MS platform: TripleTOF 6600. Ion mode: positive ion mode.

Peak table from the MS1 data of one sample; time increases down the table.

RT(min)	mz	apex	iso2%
4.93	342.166	9.8e3	-
4.93	406.190	9.4e3	-
4.93	542.289	8.9e3	8
4.93	358.138	8.1e3	-
4.93	343.161	4.5e3	-
4.93	434.207	3.0e3	-
4.93	361.840	2.6e3	-
4.93	429.205	2.6e3	-
4.93	525.283	2.5e3	-
4.93	357.635	2.3e3	-
4.93	430.730	2.2e3	-
4.93	120.064	1.8e3	-
4.93	575.298	1.6e3	-
4.93	321.144	1.3e3	-
4.93	441.218	1.1e3	-
4.94	423.249	1.2e3	-
4.94	423.450	1.2e3	-
4.94	965.100	1.1e3	-
4.96	693.552	1.0e4	-
4.96	557.635	9.0e3	-
4.96	557.836	7.8e3	-
4.96	555.043	6.9e3	-
4.96	551.645	6.8e3	-
4.96	918.073	6.6e3	-
4.96	923.395	6.4e3	-
4.96	551.845	6.4e3	-
4.96	558.036	6.0e3	-
4.96	604.293	5.4e3	-
4.96	702.536	4.7e3	-
4.96	706.280	4.4e3	-
4.96	679.060	4.3e3	-
4.96	551.446	4.2e3	-
4.96	552.045	4.2e3	-
4.96	557.435	4.2e3	48
4.96	562.229	4.0e3	-
4.96	702.286	4.0e3	-
4.96	558.236	3.9e3	-
4.96	706.529	3.6e3	-
4.96	551.245	3.6e3	-
4.96	698.544	3.5e3	-
4.96	698.298	3.5e3	-
4.96	850.389	3.3e3	-
4.96	555.243	3.2e3	-
4.96	562.430	3.2e3	-
4.96	928.386	3.1e3	-
4.96	565.225	3.0e3	-
4.96	678.810	3.0e3	-
4.96	565.425	3.0e3	-
4.96	562.030	2.8e3	-
4.96	710.272	2.5e3	-
4.96	931.392	2.4e3	-
4.96	552.247	2.3e3	-
4.96	565.625	2.0e3	-
4.96	562.631	2.0e3	-
4.96	706.028	1.9e3	-
4.96	936.046	1.8e3	-
4.96	710.522	1.6e3	46
4.96	565.827	1.5e3	-
4.96	565.024	1.5e3	-
4.96	696.042	1.4e3	-
4.96	931.721	1.3e3	-
4.96	925.399	1.3e3	-
4.96	695.794	1.3e3	-
4.96	559.634	1.3e3	-
4.96	712.023	1.3e3	-
4.96	568.620	1.2e3	-
4.96	711.774	1.1e3	-
4.96	938.385	1.1e3	-
4.96	941.036	1.1e3	-
4.96	547.252	1.0e3	-
4.97	930.421	2.2e3	-
4.97	388.212	1.1e3	-
4.98	411.427	2.4e3	-
4.98	392.243	2.2e3	-
4.98	547.899	1.3e3	-
4.98	471.886	1.1e3	-
5.00	523.776	7.9e3	-
5.00	510.289	4.6e3	-
5.00	623.372	3.8e3	-
5.00	347.226	2.0e3	-
5.01	397.170	4.9e3	-
5.01	397.419	3.6e3	-
5.01	529.222	2.5e3	-
5.02	213.100	9.9e3	-
5.02	426.216	4.2e3	-
5.02	261.093	3.6e3	-
5.02	433.565	3.1e3	-
5.02	188.069	2.3e3	-
5.02	236.093	2.2e3	-
5.02	221.101	2.1e3	-
5.02	427.706	1.9e3	-
5.02	269.104	1.8e3	-
5.02	352.138	1.8e3	-
5.02	245.098	1.7e3	-
5.02	228.588	1.7e3	-
5.02	130.063	1.2e3	-
5.02	521.178	1.2e3	-
5.02	247.095	1.1e3	-
5.02	229.093	1.0e3	-
5.02	296.142	1.0e3	-
5.04	444.759	5.1e3	-
5.04	392.197	4.0e3	-
5.04	294.399	3.4e3	-
5.04	518.292	2.7e3	-
5.04	397.520	2.2e3	-
5.04	294.650	2.1e3	-
5.04	579.805	1.4e3	-
5.05	390.228	5.3e3	-
5.05	554.950	3.5e3	-
5.05	353.672	2.6e3	-
5.05	706.335	1.7e3	-
5.07	487.031	8.3e3	-
5.07	487.281	8.1e3	-
5.07	389.827	6.7e3	-
5.07	390.027	6.4e3	-
5.07	341.691	4.0e3	-
5.07	487.783	2.0e3	-
5.07	649.038	1.4e3	-
5.07	390.428	1.3e3	-
5.08	439.187	5.9e3	-
5.08	404.179	5.4e3	-
5.08	391.531	4.5e3	-
5.08	409.503	2.7e3	-
5.08	650.293	2.5e3	-
5.08	444.511	2.5e3	-
5.08	658.276	1.9e3	-
5.08	607.234	1.7e3	-
5.08	503.727	1.5e3	-
5.08	399.518	1.5e3	-
5.08	409.168	1.5e3	-
5.08	433.863	1.4e3	-
5.08	444.176	1.2e3	-
5.08	303.386	1.2e3	-
5.08	666.260	1.1e3	-
5.08	398.853	1.1e3	-
5.09	418.734	8.0e3	-
5.09	418.985	6.7e3	-
5.09	485.203	2.9e3	-
5.09	335.189	2.1e3	-
5.09	476.935	2.0e3	-
5.09	335.389	1.9e3	-
5.09	557.975	1.6e3	-
5.11	460.013	1.4e3	-
5.11	459.763	1.4e3	-
5.11	469.853	1.3e3	-
5.11	391.712	1.1e3	-
5.12	326.927	2.9e3	-
5.12	435.566	2.6e3	-
5.12	283.777	2.2e3	-
5.12	327.178	2.0e3	-
5.12	440.890	1.9e3	-
5.12	398.554	1.6e3	-
5.12	619.309	1.4e3	-
5.12	440.554	1.3e3	-
5.12	722.359	1.1e3	-
5.12	619.452	1.1e3	-
5.14	354.477	2.0e3	-
5.14	523.228	1.6e3	-
5.14	531.211	1.1e3	-
5.14	671.308	1.0e3	-
5.15	420.002	9.3e3	-
5.15	428.736	4.6e3	-
5.15	428.987	3.9e3	-
5.15	432.728	3.1e3	-
5.15	837.490	2.6e3	-
5.15	343.191	2.4e3	-
5.15	520.968	2.1e3	-
5.15	432.979	2.0e3	-
5.15	432.477	1.8e3	-
5.15	571.311	1.8e3	-
5.15	343.391	1.8e3	-
5.15	565.989	1.5e3	-
5.15	604.824	1.5e3	-
5.15	576.635	1.5e3	-
5.15	425.240	1.4e3	-
5.15	487.619	1.3e3	-
5.16	397.168	8.1e3	-
5.16	397.418	5.9e3	-
5.16	529.221	3.7e3	-
5.16	349.181	2.8e3	-
5.16	401.167	1.6e3	-
5.16	610.796	1.3e3	-
5.16	401.418	1.2e3	-
5.16	506.269	1.2e3	-
5.18	276.137	4.0e3	-
5.18	759.821	3.9e3	-
5.18	749.353	3.3e3	-
5.18	588.330	1.9e3	-
5.18	506.884	1.6e3	-
5.18	788.447	1.6e3	-
5.18	413.701	1.5e3	-
5.18	405.716	1.3e3	-
5.18	707.309	1.1e3	-
5.19	343.704	2.0e3	-
5.19	497.757	1.8e3	-
5.19	498.007	1.7e3	-
5.19	716.901	1.5e3	-
5.19	392.666	1.4e3	-
5.19	343.954	1.3e3	-
5.19	451.199	1.3e3	-
